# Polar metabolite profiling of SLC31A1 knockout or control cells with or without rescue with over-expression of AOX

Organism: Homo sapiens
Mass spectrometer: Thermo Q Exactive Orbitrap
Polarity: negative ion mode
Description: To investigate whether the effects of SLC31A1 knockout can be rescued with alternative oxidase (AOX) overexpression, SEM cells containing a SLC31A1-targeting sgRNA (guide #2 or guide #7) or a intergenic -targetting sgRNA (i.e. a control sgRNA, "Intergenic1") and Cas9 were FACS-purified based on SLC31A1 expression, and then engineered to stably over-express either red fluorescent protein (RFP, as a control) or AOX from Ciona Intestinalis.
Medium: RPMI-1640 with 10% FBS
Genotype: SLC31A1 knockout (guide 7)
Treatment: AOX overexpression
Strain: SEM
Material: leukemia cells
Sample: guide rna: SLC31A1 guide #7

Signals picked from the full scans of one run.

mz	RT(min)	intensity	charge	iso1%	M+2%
129.020	0.17	4.1e5	-	-	-
128.036	0.27	3.9e5	-	-	-
121.030	0.27	3.1e5	-	-	-
91.022	0.31	3.9e5	-	-	-
89.025	0.31	3.6e5	-	-	-
80.965	0.39	4.2e5	-	-	-
128.035	0.39	4.2e5	-	-	-
121.030	0.41	3.1e5	-	-	-
129.020	0.43	4.2e5	-	-	-
89.025	0.43	3.8e5	-	-	-
128.035	0.46	3.9e5	-	-	-
91.022	0.55	3.4e5	1	4	4
121.030	0.55	3.2e5	-	-	-
128.035	0.62	3.9e5	-	-	-
121.030	0.62	3.4e5	-	-	-
128.035	0.79	3.9e5	-	-	-
121.030	0.86	3.2e5	-	-	-
145.015	0.89	3.3e5	-	-	-
91.022	1.11	4.0e5	-	-	-
145.015	1.16	3.1e5	-	-	-
128.035	1.29	4.3e5	-	-	-
129.020	1.29	4.3e5	-	-	-
145.014	1.29	3.1e5	-	-	-
865.511	1.45	1.1e5	1	57	-
747.522	1.48	3.1e5	-	-	-
819.524	1.48	1.2e5	-	-	-
773.540	1.48	8.2e4	-	-	-
465.306	1.48	7.7e4	1	26	-
821.538	1.48	7.4e4	-	-	-
484.306	1.50	3.4e5	-	-	-
534.303	1.50	1.1e5	-	-	-
789.556	1.50	6.9e5	-	-	-
883.542	1.50	6.5e5	1	57	-
834.534	1.50	4.0e5	1	78	-
836.553	1.50	3.6e5	1	53	-
861.558	1.50	2.9e5	-	-	-
786.536	1.50	2.8e5	1	51	-
838.568	1.50	2.6e5	-	-	-
812.549	1.50	2.4e5	-	-	-
810.535	1.50	2.2e5	-	-	-
857.527	1.50	1.5e5	-	-	-
98.398	1.50	1.3e5	-	-	-
911.571	1.50	1.3e5	-	-	-
909.556	1.50	9.0e4	-	-	-
298.157	1.52	1.0e5	-	-	-
788.552	1.53	1.4e6	-	-	-
339.201	1.53	3.7e5	-	-	-
760.520	1.53	2.9e5	-	-	-
888.572	1.53	2.4e5	-	-	-
790.554	1.53	2.2e5	-	-	-
393.770	1.53	1.2e5	-	-	-
279.233	1.53	1.1e5	-	-	-
327.181	1.53	9.8e4	-	-	-
654.306	1.54	1.4e6	1	27	5
297.154	1.54	6.5e5	-	-	-
422.938	1.54	5.1e5	-	-	-
626.274	1.54	2.2e5	-	-	-
282.281	1.54	1.2e5	-	-	-
416.948	1.54	9.0e4	-	-	-
849.006	1.55	1.5e6	-	-	-
425.996	1.55	1.4e6	-	-	-
265.029	1.55	1.2e6	1	14	-
276.988	1.55	9.4e5	-	-	-
275.980	1.55	9.1e5	-	-	-
312.291	1.55	6.3e5	-	-	-
722.518	1.55	6.0e5	-	-	-
352.971	1.55	5.7e5	-	-	-
259.985	1.55	5.0e5	-	-	-
94.115	1.55	2.5e5	-	-	-
765.534	1.55	2.4e5	-	-	-
244.009	1.55	2.3e5	-	-	-
248.582	1.55	2.3e5	-	-	-
383.000	1.55	2.0e5	-	-	-
863.572	1.55	2.0e5	-	-	-
506.979	1.55	1.9e5	-	-	-
366.983	1.55	1.7e5	-	-	-
290.991	1.55	1.7e5	-	-	-
434.310	1.55	1.6e5	-	-	-
775.555	1.55	1.6e5	-	-	-
309.985	1.55	1.5e5	-	-	-
308.990	1.55	1.5e5	-	-	-
229.017	1.55	1.3e5	-	-	-
945.363	1.55	1.3e5	-	-	-
811.538	1.55	1.3e5	-	-	-
448.138	1.55	1.2e5	-	-	-
746.516	1.55	1.1e5	-	-	-
229.987	1.55	1.1e5	-	-	-
253.218	1.55	1.0e5	-	-	-
257.240	1.55	1.0e5	-	-	-
261.996	1.55	1.0e5	-	-	-
154.985	1.55	9.8e4	-	-	-
316.012	1.55	9.6e4	-	-	-
752.559	1.55	7.6e4	-	-	-
281.249	1.57	6.2e5	1	22	-
347.035	1.57	1.4e6	-	-	-
307.989	1.57	1.3e6	-	-	-
766.547	1.57	1.1e6	-	-	-
284.260	1.57	9.4e5	1	20	-
351.979	1.57	8.5e5	-	-	-
308.981	1.57	8.1e5	-	-	-
180.013	1.57	6.9e5	-	-	-
764.530	1.57	6.3e5	-	-	-
420.034	1.57	5.7e5	-	-	-
868.578	1.57	5.3e5	1	62	-
391.025	1.57	5.1e5	-	-	-
224.003	1.57	4.9e5	-	-	-
850.008	1.57	4.6e5	-	-	-
123.999	1.57	4.1e5	-	-	-
212.003	1.57	3.9e5	-	-	-
447.136	1.57	3.8e5	-	-	-
151.981	1.57	3.7e5	-	-	-
748.534	1.57	3.3e5	-	-	-
742.543	1.57	3.2e5	-	-	-
168.966	1.57	3.0e5	-	-	-
485.992	1.57	2.9e5	-	-	-
337.013	1.57	2.6e5	-	-	-
723.521	1.57	2.4e5	-	-	-
241.218	1.57	2.3e5	-	-	-
185.969	1.57	2.3e5	-	-	-
105.751	1.57	2.3e5	-	-	-
94.753	1.57	2.3e5	-	-	-
305.019	1.57	2.3e5	-	-	-
363.979	1.57	2.1e5	-	-	-
179.017	1.57	2.1e5	-	-	-
336.328	1.57	2.0e5	-	-	-
257.990	1.57	1.8e5	-	-	-
210.041	1.57	1.8e5	-	-	-
108.004	1.57	1.7e5	-	-	-
328.287	1.57	1.6e5	-	-	-
866.561	1.57	1.5e5	-	-	-
106.996	1.57	1.5e5	-	-	-
774.548	1.57	1.4e5	-	-	-
230.995	1.57	1.4e5	-	-	-
892.578	1.57	1.4e5	-	-	-
303.234	1.57	1.4e5	-	-	-
135.986	1.57	1.4e5	-	-	-
776.565	1.57	1.3e5	-	-	-
289.024	1.57	1.3e5	-	-	-
373.991	1.57	1.1e5	-	-	-
182.028	1.57	1.0e5	-	-	-
168.984	1.57	9.6e4	-	-	-
94.113	1.57	7.7e4	-	-	-
94.996	1.57	7.5e4	-	-	-
426.998	1.59	2.7e5	-	-	-
269.249	1.59	2.4e5	-	-	-
341.061	1.59	1.3e5	-	-	-
277.991	1.59	1.2e5	-	-	-
408.981	1.60	8.8e5	1	20	23
847.598	1.60	5.4e5	-	-	-
248.080	1.60	5.0e5	-	-	-
260.993	1.60	4.9e5	-	-	-
767.550	1.60	4.4e5	-	-	-
842.563	1.60	3.7e5	1	54	-
871.597	1.60	3.0e5	-	-	-
348.038	1.60	2.5e5	-	-	-
751.555	1.60	2.1e5	-	-	-
274.003	1.60	1.9e5	-	-	-
154.997	1.60	1.7e5	-	-	-
749.539	1.60	1.6e5	-	-	-
388.062	1.60	1.6e5	-	-	-
894.591	1.60	1.6e5	-	-	-
716.528	1.60	1.5e5	-	-	-
334.002	1.60	1.4e5	-	-	-
738.512	1.60	1.2e5	-	-	-
313.295	1.60	1.1e5	-	-	-
233.155	1.60	1.1e5	-	-	-
150.015	1.60	8.6e4	-	-	-
288.016	1.60	7.4e4	-	-	-
227.202	1.62	3.6e5	1	22	-
241.073	1.62	8.3e4	-	-	-
792.545	1.62	7.7e5	1	44	-
750.551	1.62	5.2e5	-	-	-
819.564	1.62	3.0e5	-	-	-
844.578	1.62	2.9e5	-	-	-
798.255	1.62	2.6e5	-	-	-
393.022	1.62	2.0e5	-	-	-
122.991	1.62	1.7e5	-	-	-
96.970	1.62	1.4e5	-	-	-
239.129	1.62	1.3e5	-	-	-
116.035	1.62	1.2e5	-	-	-
806.560	1.62	1.2e5	-	-	-
269.213	1.62	9.7e4	-	-	-
699.502	1.62	8.2e4	-	-	-
185.119	1.62	7.1e4	-	-	-
239.140	1.62	7.0e4	-	-	-
309.171	1.64	7.6e5	1	21	-
529.277	1.64	1.4e5	-	-	-
698.562	1.64	9.1e4	-	-	-
821.580	1.65	7.5e5	-	-	-
145.014	1.65	3.6e5	-	-	-
794.557	1.65	1.8e5	-	-	-
828.580	1.65	1.5e5	-	-	-
108.004	1.65	1.4e5	-	-	-
806.597	1.65	1.2e5	-	-	-
269.140	1.65	9.8e4	-	-	-
895.596	1.65	6.8e4	-	-	-
138.002	1.65	6.7e4	-	-	-
506.290	1.67	9.2e4	-	-	-
846.595	1.67	1.1e6	-	-	-
870.594	1.67	5.5e5	-	-	-
818.561	1.67	5.2e5	-	-	-
258.008	1.67	1.8e5	-	-	-
872.607	1.67	1.8e5	1	44	-
778.567	1.67	1.2e5	-	-	-
422.765	1.67	1.2e5	-	-	-
832.576	1.67	1.1e5	-	-	-
897.612	1.67	1.1e5	-	-	-
239.060	1.67	9.5e4	-	-	-
556.306	1.67	8.7e4	-	-	-
271.228	1.67	8.3e4	-	-	-
91.178	1.67	8.1e4	-	-	-
816.546	1.67	7.8e4	-	-	-
861.620	1.67	7.7e4	-	-	-
421.038	1.67	6.7e4	-	-	-
528.274	1.70	4.7e5	-	-	-
856.614	1.70	1.3e5	-	-	-
834.591	1.70	1.0e5	-	-	-
795.564	1.70	8.0e4	-	-	-
223.029	1.70	7.6e4	-	-	-
84.009	1.70	6.7e4	-	-	-
763.567	1.72	6.1e5	1	45	-
860.617	1.72	1.5e5	-	-	-
146.025	1.72	7.8e4	-	-	-
71.014	1.72	6.7e4	-	-	-
498.289	1.75	1.1e5	1	41	-
850.616	1.75	8.4e4	-	-	-
830.595	1.75	7.2e4	-	-	-
804.582	1.75	7.2e4	-	-	-
265.148	1.75	6.8e4	-	-	-
584.359	1.77	1.3e5	1	38	-
171.067	1.77	8.7e4	-	-	-
616.476	1.77	7.4e4	-	-	-
383.008	1.79	1.2e5	-	-	-
482.757	1.80	8.9e4	-	-	-
249.150	1.80	7.2e4	-	-	-
156.996	1.80	6.9e4	-	-	-
790.551	1.82	1.3e5	-	-	-
154.003	1.82	1.3e5	-	-	-
556.328	1.82	1.0e5	-	-	-
163.077	1.82	8.6e4	-	-	-
145.051	1.82	8.5e4	-	-	-
182.028	1.82	7.4e4	-	-	-
456.973	1.84	3.5e5	-	-	-
822.584	1.84	2.5e5	-	-	-
251.483	1.84	1.7e5	-	-	-
334.001	1.84	1.4e5	-	-	-
226.030	1.84	1.4e5	-	-	-
185.112	1.84	1.1e5	-	-	-
845.582	1.84	8.4e4	-	-	-
458.971	1.86	1.4e5	-	-	-
505.971	1.86	8.4e4	-	-	-
379.217	1.86	6.9e4	-	-	-
349.978	1.87	2.6e5	-	-	-
423.035	1.87	1.8e5	-	-	-
108.004	1.87	1.5e5	-	-	-
352.982	1.87	1.5e5	-	-	-
743.547	1.87	1.4e5	-	-	-
503.973	1.87	1.4e5	-	-	-
332.975	1.87	1.3e5	-	-	-
94.114	1.87	1.3e5	-	-	-
422.767	1.87	1.2e5	-	-	-
378.811	1.87	1.2e5	-	-	-
639.901	1.87	1.0e5	-	-	-
551.959	1.87	1.0e5	-	-	-
457.975	1.87	9.3e4	-	-	-
752.561	1.87	9.3e4	-	-	-
154.996	1.87	9.0e4	-	-	-
851.006	1.87	8.9e4	-	-	-
236.484	1.87	7.2e4	-	-	-
848.609	1.89	5.1e5	-	-	-
350.985	1.89	2.3e5	-	-	-
768.557	1.89	1.5e5	-	-	-
154.088	1.89	9.1e4	-	-	-
135.986	1.89	8.1e4	-	-	-
298.157	1.89	7.6e4	-	-	-
832.988	1.89	7.0e4	-	-	-
379.073	1.91	1.1e5	-	-	-
744.559	1.92	3.5e5	-	-	-
185.155	1.92	1.6e5	-	-	-
416.948	1.92	7.1e4	-	-	-
171.139	1.94	6.7e5	-	-	-
426.988	1.94	7.2e4	-	-	-
354.963	1.97	1.5e5	-	-	-
154.996	1.97	8.4e4	-	-	-
183.139	1.97	8.1e4	-	-	-
334.002	1.97	7.9e4	-	-	-
834.591	1.97	7.6e4	-	-	-
591.945	1.97	6.9e4	-	-	-
177.092	1.99	9.8e4	-	-	-
96.009	1.99	9.2e4	-	-	-
198.955	1.99	8.3e4	-	-	-
192.049	2.02	8.9e5	1	10	-
143.108	2.02	8.1e5	-	-	-
138.020	2.02	7.5e5	-	-	-
333.092	2.02	5.9e5	1	15	-
279.045	2.02	4.7e5	-	-	-
289.102	2.02	1.9e5	1	18	-
482.255	2.02	1.2e5	2	52	-
201.114	2.02	1.0e5	-	-	-
214.009	2.02	9.5e4	-	-	-
850.616	2.02	8.8e4	-	-	-
154.004	2.02	7.2e4	-	-	-
209.010	2.04	3.2e5	-	-	-
849.613	2.04	2.7e5	-	-	-
212.012	2.04	1.8e5	-	-	-
158.127	2.04	1.7e5	-	-	-
258.921	2.04	7.5e4	-	-	-
199.983	2.04	7.4e4	-	-	-
135.030	2.07	4.3e5	-	-	-
243.180	2.07	1.7e5	-	-	-
197.997	2.07	1.7e5	-	-	-
213.150	2.07	7.9e4	-	-	-
172.958	2.07	7.5e4	-	-	-
173.009	2.07	7.0e4	-	-	-
323.035	2.09	1.5e5	-	-	-
413.065	2.09	9.3e4	-	-	-
242.177	2.09	1.0e6	-	-	-
138.020	2.09	1.0e6	-	-	-
457.054	2.09	3.7e5	-	-	-
272.063	2.09	7.3e4	-	-	-
728.564	2.09	7.0e4	-	-	-
302.061	2.11	2.0e5	-	-	-
448.308	2.11	1.0e5	-	-	-
346.051	2.12	3.2e5	-	-	-
393.982	2.12	1.4e5	-	-	-
182.038	2.12	1.1e5	-	-	-
129.031	2.12	1.0e5	-	-	-
366.064	2.12	9.4e4	-	-	-
268.073	2.12	6.9e4	-	-	-
873.612	2.12	6.7e4	-	-	-
295.898	2.14	1.7e5	-	-	-
129.092	2.14	8.1e5	-	-	-
745.562	2.14	1.5e5	-	-	-
226.182	2.14	1.2e5	-	-	-
123.010	2.14	1.2e5	-	-	-
458.058	2.14	1.1e5	-	-	-
185.119	2.14	1.0e5	-	-	-
776.565	2.14	9.9e4	-	-	-
154.996	2.14	9.1e4	-	-	-
144.111	2.14	8.4e4	-	-	-
185.987	2.14	8.0e4	-	-	-
114.020	2.14	7.7e4	-	-	-
874.624	2.14	7.4e4	-	-	-
318.985	2.16	7.6e4	-	-	-
171.103	2.17	2.7e5	-	-	-
178.982	2.17	2.1e5	-	-	-
153.023	2.17	1.2e5	-	-	-
561.971	2.17	9.5e4	-	-	-
199.098	2.17	8.6e4	-	-	-
678.963	2.17	8.4e4	-	-	-
126.020	2.17	7.4e4	-	-	-
149.000	2.19	2.2e5	-	-	-
378.024	2.19	7.9e4	-	-	-
207.013	2.19	7.5e4	-	-	-
116.929	2.19	7.4e4	-	-	-
162.039	2.22	1.7e5	-	-	-
228.161	2.22	1.7e5	-	-	-
185.082	2.22	1.2e5	-	-	-
178.978	2.22	9.7e4	-	-	-
168.984	2.22	7.0e4	-	-	-
503.982	2.24	2.4e5	-	-	-
199.976	2.24	1.3e6	-	-	-
125.988	2.24	1.3e6	-	-	-
126.996	2.24	8.7e5	-	-	-
182.046	2.24	5.2e5	-	-	-
201.973	2.24	4.0e5	-	-	-
197.013	2.24	3.7e5	-	-	-
141.983	2.24	3.1e5	-	-	-
128.993	2.24	3.0e5	-	-	-
192.013	2.24	2.1e5	-	-	-
277.029	2.24	2.0e5	-	-	-
178.927	2.24	1.6e5	-	-	-
148.945	2.24	1.5e5	-	-	-
130.017	2.24	1.3e5	-	-	-
213.964	2.24	9.5e4	-	-	-
236.003	2.26	3.2e5	-	-	-
115.076	2.27	1.4e6	1	7	-
129.056	2.27	9.8e5	-	-	-
127.985	2.27	4.6e5	-	-	-
179.000	2.27	3.4e5	-	-	-
178.986	2.27	3.2e5	-	-	-
148.988	2.27	2.6e5	-	-	-
183.103	2.27	1.4e5	-	-	-
163.077	2.27	1.2e5	-	-	-
200.979	2.27	1.1e5	-	-	-
199.010	2.27	9.7e4	-	-	-
850.616	2.27	9.4e4	-	-	-
121.998	2.27	8.8e4	-	-	-
279.992	2.27	8.1e4	-	-	-
137.998	2.27	7.9e4	-	-	-
194.006	2.27	7.2e4	-	-	-
483.261	2.27	6.9e4	-	-	-
661.058	2.29	1.5e5	1	27	14
165.067	2.29	8.5e5	-	-	-
237.052	2.29	6.6e5	1	9	-
461.041	2.29	4.2e5	-	-	-
137.025	2.29	2.6e5	-	-	-
173.119	2.29	1.1e5	-	-	-
151.051	2.29	8.9e4	-	-	-
121.041	2.32	5.7e5	-	-	-
